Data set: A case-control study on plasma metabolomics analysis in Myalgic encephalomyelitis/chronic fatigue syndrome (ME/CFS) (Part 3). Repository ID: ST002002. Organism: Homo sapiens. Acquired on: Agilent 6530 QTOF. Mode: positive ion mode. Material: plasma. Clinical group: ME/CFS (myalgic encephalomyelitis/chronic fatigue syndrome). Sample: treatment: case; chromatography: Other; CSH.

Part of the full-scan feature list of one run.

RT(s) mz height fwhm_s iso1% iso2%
215 364.356 8.5e3 3 - -
215 246.241 3.0e3 7 - -
216 816.639 8.8e3 4 56 -
216 592.942 2.8e3 2 - -
216 239.149 3.0e3 8 - -
217 750.560 2.8e3 4 - -
217 506.413 2.7e3 4 - -
217 568.428 4.3e3 4 39 27
217 153.136 3.4e3 19 - -
218 772.612 8.5e3 4 58 -
218 228.107 4.1e3 15 - -
218 178.121 4.5e3 13 - -
218 426.201 4.2e3 15 - -
218 166.104 2.6e3 4 - -
219 728.587 8.1e3 3 43 -
219 647.511 3.7e3 3 55 -
219 281.250 2.5e3 3 - -
219 219.205 2.5e3 48 - -
219 624.447 6.5e3 3 - -
219 313.325 4.0e3 2 - -
219 272.258 3.0e3 4 - -
219 214.091 2.7e3 16 - -
219 723.052 2.3e3 2 - -
220 283.261 3.4e3 29 - -
220 246.240 2.9e3 4 - -
220 518.883 2.3e3 8 - -
220 684.564 7.5e3 3 - -
220 464.381 6.5e3 7 43 -
220 302.144 3.8e3 23 - -
220 494.408 2.9e3 11 - -
220 430.382 2.5e3 5 - -
221 135.083 6.9e3 85 - -
221 533.905 4.6e3 29 43 -
221 530.906 2.9e3 2 - -
221 592.948 2.9e3 8 57 -
221 480.393 6.3e3 11 - -
221 350.252 3.7e3 6 - -
221 508.864 2.6e3 12 - -
222 360.321 9.8e3 3 - -
222 411.427 6.0e3 4 - -
222 860.213 5.2e3 3 53 -
222 751.587 4.1e3 2 - -
222 352.249 3.7e3 26 - -
222 640.537 6.4e3 2 45 -
222 275.276 4.3e3 15 - -
222 206.091 2.8e3 2 - -
223 566.946 5.6e3 47 - -
223 300.150 5.4e3 5 - -
223 596.508 6.0e3 4 - -
223 480.397 4.7e3 11 - -
223 751.576 3.3e3 4 - -
223 218.124 2.5e3 2 - -
224 673.527 7.1e3 4 54 -
224 548.928 4.6e3 2 - -
224 300.287 5.6e3 50 - -
225 200.075 5.0e3 18 - -
225 258.100 4.3e3 22 - -
225 281.165 2.3e3 4 - -
225 242.223 2.3e3 4 - -
225 165.115 3.9e3 4 - -
225 385.333 2.6e3 9 - -
226 255.235 6.2e3 18 - -
226 552.480 5.1e3 4 - -
226 254.239 2.7e3 7 - -
226 393.293 2.7e3 2 - -
226 123.082 2.3e3 5 - -
227 464.376 6.8e3 3 46 -
227 239.147 3.3e3 8 - -
227 242.121 3.9e3 17 - -
227 508.869 3.0e3 4 - -
228 504.824 2.2e3 5 - -
228 508.449 4.2e3 4 - -
229 228.104 4.1e3 10 - -
229 272.265 2.8e3 5 - -
229 520.434 9.1e3 21 42 -
229 548.925 4.4e3 29 - -
229 218.125 2.3e3 5 - -
229 524.886 2.3e3 6 - -
230 508.864 3.0e3 6 - -
231 463.353 6.6e3 11 - -
231 530.443 5.7e3 4 - -
231 544.456 5.7e3 3 - -
231 487.378 3.5e3 2 - -
231 205.188 2.8e3 3 - -
232 426.200 5.2e3 56 - -
232 582.391 2.8e3 5 - -
232 272.262 3.2e3 3 - -
232 136.071 2.7e3 9 - -
232 371.315 2.4e3 8 - -
233 381.291 2.6e3 5 - -
233 441.304 2.4e3 5 - -
233 206.090 2.6e3 6 - -
233 572.359 2.4e3 7 - -
234 568.426 8.3e3 5 47 -
234 138.124 3.1e3 5 - -
234 269.248 2.8e3 11 - -
234 661.525 2.6e3 3 - -
234 614.410 2.6e3 16 - -
235 464.382 5.2e3 21 - -
235 350.249 3.0e3 8 - -
